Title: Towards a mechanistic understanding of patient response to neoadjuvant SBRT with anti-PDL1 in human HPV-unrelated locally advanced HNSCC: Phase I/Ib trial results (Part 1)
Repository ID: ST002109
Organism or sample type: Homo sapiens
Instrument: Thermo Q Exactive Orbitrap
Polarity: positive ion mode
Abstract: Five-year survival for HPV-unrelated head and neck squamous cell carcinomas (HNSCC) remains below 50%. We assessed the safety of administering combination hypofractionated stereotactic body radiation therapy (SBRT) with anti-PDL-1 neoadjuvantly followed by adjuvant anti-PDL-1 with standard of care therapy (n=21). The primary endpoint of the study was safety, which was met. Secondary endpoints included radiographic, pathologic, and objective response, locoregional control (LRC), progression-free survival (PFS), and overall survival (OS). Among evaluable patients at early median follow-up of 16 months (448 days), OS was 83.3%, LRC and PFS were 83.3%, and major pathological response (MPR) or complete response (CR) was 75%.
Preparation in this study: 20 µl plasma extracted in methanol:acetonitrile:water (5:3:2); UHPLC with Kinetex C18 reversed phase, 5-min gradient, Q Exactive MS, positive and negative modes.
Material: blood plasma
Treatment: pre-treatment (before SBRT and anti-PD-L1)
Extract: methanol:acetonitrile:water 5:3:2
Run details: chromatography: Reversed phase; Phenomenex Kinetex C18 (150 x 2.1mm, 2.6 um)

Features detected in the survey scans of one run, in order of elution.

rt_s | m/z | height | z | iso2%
124 | 597.364 | 8.3e4 | 1 | -
124 | 83.487 | 3.7e4 | - | -
124 | 251.127 | 3.7e4 | - | -
124 | 192.138 | 3.7e4 | - | -
124 | 463.232 | 1.9e4 | - | -
124 | 559.259 | 1.8e4 | - | -
124 | 241.179 | 1.5e4 | - | -
124 | 396.310 | 1.8e4 | - | -
125 | 90.977 | 4.7e4 | - | -
125 | 233.078 | 1.9e4 | - | -
125 | 174.149 | 1.3e4 | - | -
125 | 351.283 | 1.2e4 | - | -
125 | 149.045 | 9.3e3 | - | -
125 | 253.216 | 8.6e3 | - | -
125 | 145.985 | 6.8e3 | - | -
125 | 118.086 | 1.8e5 | - | -
125 | 327.008 | 8.5e4 | - | -
125 | 217.104 | 6.9e4 | - | -
125 | 329.005 | 6.6e4 | - | -
125 | 225.196 | 5.8e4 | - | -
125 | 108.081 | 5.0e4 | - | -
125 | 311.185 | 4.6e4 | - | -
125 | 283.238 | 3.7e4 | - | -
125 | 85.068 | 3.7e4 | - | -
125 | 282.279 | 3.3e4 | - | -
125 | 156.042 | 2.7e4 | - | -
125 | 557.244 | 2.4e4 | - | -
125 | 129.139 | 2.2e4 | - | -
125 | 225.148 | 2.1e4 | - | -
125 | 270.315 | 1.9e4 | - | -
125 | 122.925 | 1.9e4 | - | -
125 | 112.896 | 1.8e4 | - | -
125 | 153.139 | 1.6e4 | - | -
125 | 277.201 | 1.6e4 | - | -
125 | 329.316 | 1.3e4 | - | -
125 | 305.159 | 1.3e4 | - | -
125 | 194.154 | 1.1e4 | - | -
125 | 87.045 | 9.5e3 | - | -
125 | 788.670 | 8.7e3 | - | -
125 | 269.107 | 8.5e3 | - | -
125 | 367.991 | 8.4e3 | - | -
125 | 205.086 | 8.1e3 | - | -
125 | 255.195 | 8.1e3 | - | -
125 | 71.061 | 4.5e4 | - | -
126 | 387.192 | 4.2e4 | - | -
126 | 305.222 | 3.4e4 | - | -
126 | 300.289 | 2.3e4 | - | -
126 | 393.285 | 1.7e4 | - | -
126 | 421.317 | 1.1e4 | - | -
126 | 460.269 | 2.0e5 | 1 | -
126 | 422.326 | 2.2e4 | - | -
126 | 177.054 | 1.7e4 | - | -
127 | 432.237 | 1.3e5 | 1 | -
127 | 295.190 | 2.0e4 | - | -
128 | 118.086 | 1.1e5 | - | -
128 | 304.299 | 7.9e4 | 1 | -
128 | 372.310 | 4.1e4 | 1 | -
128 | 541.249 | 9.7e3 | - | -
128 | 286.143 | 8.3e3 | - | -
128 | 283.282 | 6.3e3 | - | -
128 | 397.200 | 6.1e3 | - | -
128 | 416.336 | 5.3e3 | - | -
128 | 799.541 | 4.8e3 | - | -
128 | 119.086 | 5.3e4 | 1 | -
128 | 453.167 | 4.6e4 | 1 | -
128 | 172.169 | 2.5e4 | - | -
128 | 213.196 | 8.3e3 | - | -
128 | 201.185 | 7.3e3 | - | -
128 | 820.524 | 6.5e3 | - | -
128 | 337.014 | 3.1e3 | - | -
129 | 299.149 | 1.6e4 | - | -
129 | 258.279 | 1.3e4 | - | -
129 | 585.270 | 1.3e4 | - | -
129 | 81.071 | 4.1e3 | - | -
129 | 212.201 | 1.4e5 | 1 | -
129 | 437.193 | 8.1e4 | 1 | -
129 | 281.138 | 3.8e4 | 1 | -
129 | 295.117 | 5.3e3 | - | -
130 | 398.326 | 5.0e4 | 1 | -
130 | 256.300 | 1.3e5 | 1 | -
130 | 448.342 | 1.5e4 | - | -
130 | 242.925 | 6.6e3 | - | -
130 | 118.065 | 6.1e3 | - | -
130 | 442.352 | 4.8e3 | - | -
130 | 465.128 | 4.3e3 | - | -
131 | 302.232 | 1.2e4 | - | -
131 | 194.117 | 5.7e3 | - | -
131 | 307.188 | 7.1e3 | - | -
131 | 149.060 | 5.1e3 | - | -
131 | 223.169 | 4.3e3 | - | -
132 | 424.342 | 1.6e5 | 1 | -
132 | 285.206 | 7.9e3 | - | -
132 | 279.206 | 1.6e4 | - | -
132 | 298.347 | 1.1e4 | - | -
133 | 357.278 | 3.3e4 | 1 | -
133 | 195.101 | 2.0e4 | - | -
133 | 352.357 | 1.6e4 | - | -
133 | 520.508 | 7.9e3 | - | -
133 | 342.336 | 6.4e3 | - | -
133 | 137.107 | 5.4e3 | - | -
133 | 227.154 | 4.9e3 | - | -
133 | 111.117 | 4.7e3 | - | -
133 | 281.165 | 4.1e4 | 1 | -
133 | 106.951 | 8.2e3 | - | -
135 | 186.185 | 8.1e3 | - | -
135 | 450.357 | 1.2e4 | - | -
135 | 241.074 | 6.5e3 | - | -
135 | 366.373 | 5.7e3 | - | -
135 | 127.062 | 5.0e3 | - | -
135 | 197.154 | 4.1e3 | - | -
135 | 171.138 | 5.9e3 | - | -
135 | 233.138 | 5.4e3 | - | -
137 | 101.037 | 7.9e3 | - | -
137 | 182.081 | 4.5e3 | - | -
137 | 267.172 | 3.9e4 | - | -
138 | 332.331 | 2.7e4 | - | -
138 | 235.169 | 1.0e4 | - | -
138 | 115.070 | 6.0e3 | - | -
138 | 154.093 | 5.1e3 | - | -
138 | 400.342 | 1.0e5 | 1 | -
139 | 281.247 | 1.4e4 | - | -
139 | 82.640 | 9.7e3 | - | -
139 | 200.201 | 1.5e4 | - | -
139 | 538.149 | 9.4e3 | - | -
139 | 595.156 | 9.1e3 | - | -
139 | 103.087 | 8.7e3 | - | -
139 | 119.082 | 7.2e3 | - | -
139 | 81.018 | 7.1e3 | - | -
139 | 113.060 | 5.0e4 | - | -
139 | 253.227 | 2.3e4 | - | -
139 | 85.068 | 1.6e4 | - | -
139 | 181.085 | 1.1e4 | - | -
139 | 162.066 | 1.0e4 | - | -
139 | 178.097 | 7.7e3 | - | -
139 | 137.065 | 6.5e3 | - | -
139 | 112.059 | 6.5e3 | - | -
139 | 156.102 | 6.1e3 | - | -
139 | 206.058 | 5.9e3 | - | -
140 | 219.174 | 1.5e4 | - | -
140 | 298.082 | 1.2e4 | - | -
140 | 322.077 | 1.1e4 | - | -
140 | 147.078 | 1.1e4 | - | -
140 | 209.154 | 1.1e4 | - | -
140 | 399.250 | 1.0e4 | - | -
140 | 356.070 | 9.6e3 | - | -
140 | 126.030 | 9.1e3 | - | -
140 | 248.059 | 8.7e3 | - | -
140 | 269.107 | 8.6e3 | - | -
140 | 228.232 | 8.4e3 | - | -
140 | 203.092 | 8.3e3 | - | -
140 | 114.043 | 8.1e3 | - | -
140 | 167.081 | 8.1e3 | - | -
140 | 390.112 | 7.9e3 | - | -
140 | 178.081 | 7.6e3 | - | -
140 | 101.048 | 7.5e3 | - | -
140 | 245.114 | 7.5e3 | - | -
140 | 118.065 | 7.2e3 | - | -
140 | 109.059 | 7.0e3 | - | -
140 | 726.559 | 6.9e3 | - | -
140 | 133.076 | 6.4e3 | - | -
140 | 83.487 | 1.9e4 | - | -
140 | 272.258 | 1.6e4 | - | -
140 | 168.065 | 8.9e3 | - | -
140 | 130.098 | 8.9e3 | - | -
140 | 595.136 | 8.5e3 | - | -
140 | 99.044 | 8.4e3 | - | -
140 | 146.060 | 8.0e3 | - | -
140 | 669.174 | 7.3e3 | - | -
140 | 157.080 | 7.3e3 | - | -
140 | 105.091 | 6.7e3 | - | -
141 | 279.159 | 1.2e5 | - | -
141 | 149.023 | 1.0e5 | - | -
141 | 146.117 | 4.9e4 | - | -
141 | 301.141 | 3.9e4 | - | -
141 | 205.086 | 2.9e4 | - | -
141 | 326.378 | 2.5e4 | - | -
141 | 190.050 | 2.5e4 | - | -
141 | 366.373 | 1.8e4 | - | -
141 | 340.357 | 1.6e4 | - | -
141 | 796.523 | 1.1e4 | - | -
141 | 129.139 | 1.1e4 | - | -
142 | 241.074 | 7.7e3 | - | -
142 | 269.211 | 7.4e3 | - | -
142 | 83.040 | 1.9e4 | - | -
142 | 112.896 | 1.5e4 | - | -
142 | 120.081 | 1.0e4 | - | -
142 | 281.165 | 1.0e4 | - | -
142 | 794.565 | 9.2e3 | - | -
142 | 72.058 | 9.0e3 | - | -
142 | 835.602 | 8.5e3 | - | -
142 | 192.124 | 8.3e3 | - | -
142 | 178.081 | 7.5e3 | - | -
143 | 284.331 | 2.1e4 | - | -
143 | 520.508 | 8.8e3 | - | -
143 | 196.091 | 7.1e3 | - | -
143 | 83.081 | 1.8e4 | - | -
143 | 172.169 | 7.0e3 | - | -
143 | 181.026 | 6.8e3 | - | -
143 | 73.077 | 6.4e3 | - | -
144 | 118.050 | 1.5e5 | - | -
144 | 123.055 | 1.4e5 | - | -
144 | 80.050 | 6.8e4 | - | -
144 | 105.045 | 1.5e4 | - | -
144 | 147.079 | 1.2e4 | - | -
144 | 90.092 | 1.2e4 | - | -
144 | 224.067 | 1.1e4 | - | -
144 | 203.092 | 1.0e4 | - | -
144 | 82.042 | 8.2e3 | - | -
144 | 105.091 | 8.1e3 | - | -
144 | 134.045 | 6.9e3 | - | -
144 | 168.113 | 6.8e3 | - | -
144 | 72.045 | 2.3e5 | - | -
144 | 87.056 | 8.8e4 | - | -
144 | 116.046 | 1.1e4 | - | -
144 | 124.076 | 9.2e3 | - | -
144 | 346.009 | 9.0e3 | - | -
144 | 771.570 | 8.1e3 | - | -
144 | 143.045 | 6.8e3 | - | -
145 | 101.108 | 1.1e4 | - | -
145 | 119.082 | 1.0e4 | - | -
145 | 86.072 | 8.4e3 | - | -
145 | 831.568 | 7.1e3 | - | -
145 | 829.553 | 6.9e3 | - | -
145 | 838.508 | 1.0e4 | - | -
145 | 135.003 | 9.1e3 | - | -
145 | 115.076 | 7.8e3 | - | -
145 | 127.074 | 7.7e3 | - | -
145 | 206.058 | 6.4e3 | - | -
145 | 118.065 | 8.4e3 | - | -
145 | 81.018 | 5.3e3 | - | -
146 | 85.053 | 1.4e4 | - | -
146 | 114.079 | 1.1e4 | - | -
146 | 114.043 | 9.9e3 | - | -
147 | 241.074 | 7.4e3 | - | -
147 | 281.165 | 7.2e3 | - | -
147 | 171.138 | 6.0e3 | - | -
147 | 196.091 | 9.3e3 | - | -
147 | 158.964 | 5.6e3 | - | -
147 | 224.067 | 8.6e3 | - | -
147 | 125.035 | 6.4e3 | - | -
148 | 156.042 | 1.6e4 | - | -
148 | 465.127 | 1.2e4 | - | -
148 | 669.174 | 1.1e4 | - | -
148 | 374.098 | 1.1e4 | - | -
148 | 538.150 | 8.6e3 | - | -
148 | 798.537 | 8.0e3 | - | -
148 | 135.075 | 6.1e3 | - | -
148 | 96.922 | 1.0e4 | - | -
149 | 82.639 | 2.8e4 | - | -
149 | 83.486 | 2.8e4 | - | -
149 | 141.014 | 1.5e4 | - | -
149 | 139.158 | 1.5e4 | - | -
149 | 122.925 | 1.2e4 | - | -
149 | 154.093 | 9.8e3 | - | -
149 | 157.080 | 8.7e3 | - | -
149 | 140.126 | 7.0e3 | - | -
149 | 73.077 | 6.4e3 | - | -
149 | 147.078 | 8.1e3 | - | -
149 | 97.053 | 6.1e3 | - | -
149 | 610.183 | 1.2e4 | - | -
149 | 149.071 | 9.7e3 | - | -
150 | 343.295 | 2.1e4 | - | -
150 | 83.040 | 1.4e4 | - | -
150 | 112.059 | 7.6e3 | - | -
150 | 785.650 | 7.6e3 | - | -
150 | 112.095 | 6.9e3 | - | -
150 | 179.056 | 6.6e3 | - | -
150 | 83.041 | 1.7e4 | - | -
150 | 109.102 | 9.4e3 | - | -
150 | 269.211 | 9.3e3 | - | -
150 | 127.106 | 7.8e3 | - | -
150 | 156.102 | 6.4e3 | - | -
151 | 113.060 | 4.4e4 | - | -
151 | 168.113 | 1.2e4 | - | -
151 | 216.124 | 1.0e4 | - | -
151 | 70.030 | 9.8e3 | - | -
151 | 160.087 | 9.6e3 | - | -
151 | 248.059 | 8.8e3 | - | -
151 | 245.114 | 8.0e3 | - | -
151 | 192.124 | 7.4e3 | - | -
151 | 132.085 | 7.1e3 | - | -
151 | 772.582 | 6.7e3 | - | -
151 | 85.068 | 2.0e4 | - | -
151 | 115.070 | 1.2e4 | - | -
151 | 158.081 | 1.1e4 | - | -
151 | 86.037 | 1.0e4 | - | -
151 | 170.081 | 1.0e4 | - | -
151 | 167.081 | 1.0e4 | - | -
151 | 142.050 | 9.8e3 | - | -
151 | 391.284 | 9.7e3 | - | -
151 | 180.113 | 9.6e3 | - | -
151 | 148.074 | 9.0e3 | - | -
151 | 222.098 | 8.9e3 | - | -
151 | 194.112 | 7.3e3 | - | -
151 | 153.127 | 7.1e3 | - | -
152 | 115.076 | 8.5e3 | - | -
152 | 158.056 | 8.4e3 | - | -
152 | 281.051 | 8.4e3 | - | -
152 | 103.087 | 7.4e3 | - | -
152 | 138.079 | 6.7e3 | - | -
152 | 654.331 | 5.7e4 | - | -
152 | 637.304 | 4.0e4 | 1 | -
152 | 659.286 | 1.8e4 | - | -
152 | 279.231 | 3.0e4 | - | -
152 | 87.045 | 8.7e3 | - | -
152 | 72.058 | 7.6e3 | - | -
152 | 105.091 | 7.4e3 | - | -
152 | 125.035 | 6.8e3 | - | -
153 | 116.046 | 1.5e4 | - | -
153 | 430.389 | 1.2e4 | - | -
153 | 136.076 | 1.2e4 | - | -
153 | 356.070 | 1.0e4 | - | -
153 | 189.077 | 9.5e3 | - | -
153 | 595.135 | 7.5e3 | - | -
153 | 97.053 | 5.5e3 | - | -
153 | 324.326 | 2.8e5 | 1 | -
153 | 230.103 | 1.0e4 | - | -
153 | 228.232 | 9.8e3 | - | -
154 | 146.117 | 6.5e4 | - | -
154 | 428.373 | 5.2e4 | 1 | -
154 | 108.081 | 2.5e4 | - | -
154 | 129.139 | 1.5e4 | - | -
154 | 240.232 | 1.2e4 | - | -
154 | 150.128 | 1.2e4 | - | -
154 | 112.896 | 1.2e4 | - | -
154 | 763.595 | 9.4e3 | - | -
154 | 726.559 | 8.6e3 | - | -
154 | 811.667 | 8.2e3 | - | -
154 | 113.060 | 4.9e4 | - | -
154 | 86.072 | 9.2e3 | - | -
154 | 151.069 | 9.1e3 | - | -
154 | 143.045 | 7.9e3 | - | -
155 | 468.389 | 9.0e3 | - | -
155 | 179.056 | 6.9e3 | - | -
155 | 145.097 | 1.3e4 | - | -
155 | 67.030 | 9.8e3 | - | -
155 | 241.119 | 8.1e3 | - | -
155 | 612.167 | 7.6e3 | - | -
155 | 200.201 | 7.6e3 | - | -
155 | 119.053 | 6.4e3 | - | -
155 | 669.175 | 6.1e3 | - | -
156 | 675.675 | 2.5e4 | - | -
156 | 121.975 | 1.2e4 | - | -
156 | 156.065 | 9.3e3 | - | -
156 | 178.072 | 9.0e3 | - | -
156 | 99.044 | 7.8e3 | - | -
156 | 236.114 | 7.2e3 | - | -
156 | 771.570 | 6.7e3 | - | -
156 | 181.084 | 8.2e3 | - | -
156 | 269.211 | 7.7e3 | - | -
157 | 139.158 | 1.1e4 | - | -
157 | 141.015 | 9.6e3 | - | -
157 | 151.087 | 9.4e3 | - | -
157 | 151.050 | 6.4e3 | - | -
158 | 122.925 | 1.6e4 | - | -
158 | 227.154 | 1.1e4 | - | -
158 | 170.096 | 7.2e3 | - | -
158 | 109.102 | 8.0e3 | - | -
158 | 140.036 | 6.6e3 | - | -
158 | 610.183 | 5.7e3 | - | -
159 | 83.082 | 2.1e4 | - | -
159 | 82.042 | 1.3e4 | - | -
159 | 336.326 | 1.3e4 | - | -
159 | 178.097 | 1.1e4 | - | -
159 | 85.062 | 9.6e3 | - | -
159 | 170.081 | 9.4e3 | - | -
159 | 102.068 | 7.4e3 | - | -
159 | 70.030 | 6.9e3 | - | -
159 | 100.053 | 6.6e3 | - | -
159 | 113.060 | 4.2e4 | - | -
159 | 668.176 | 1.5e4 | - | -
159 | 100.113 | 1.3e4 | - | -
159 | 243.099 | 9.4e3 | - | -
159 | 143.045 | 9.2e3 | - | -
159 | 269.107 | 8.9e3 | - | -
159 | 241.074 | 8.0e3 | - | -
159 | 166.080 | 7.9e3 | - | -
159 | 176.101 | 7.6e3 | - | -
159 | 132.003 | 7.6e3 | - | -
159 | 629.195 | 7.3e3 | - | -
160 | 96.922 | 1.3e4 | - | -
160 | 152.045 | 9.5e3 | - | -
162 | 97.053 | 1.0e4 | - | -
162 | 595.135 | 8.4e3 | - | -
162 | 79.042 | 1.1e4 | - | -
162 | 82.639 | 2.9e4 | - | -
162 | 83.486 | 2.8e4 | - | -
162 | 141.014 | 1.2e4 | - | -
162 | 121.040 | 8.6e3 | - | -
162 | 356.070 | 7.5e3 | - | -
163 | 780.551 | 2.0e5 | 1 | -
163 | 808.583 | 1.6e5 | 1 | -
163 | 806.567 | 1.4e5 | 1 | -
163 | 785.588 | 1.0e5 | - | -
163 | 774.600 | 9.8e4 | - | -
163 | 734.569 | 8.4e4 | 1 | -
163 | 804.550 | 6.9e4 | - | -
163 | 762.591 | 6.6e4 | 1 | -
163 | 788.611 | 6.5e4 | - | -
163 | 756.552 | 5.9e4 | - | -
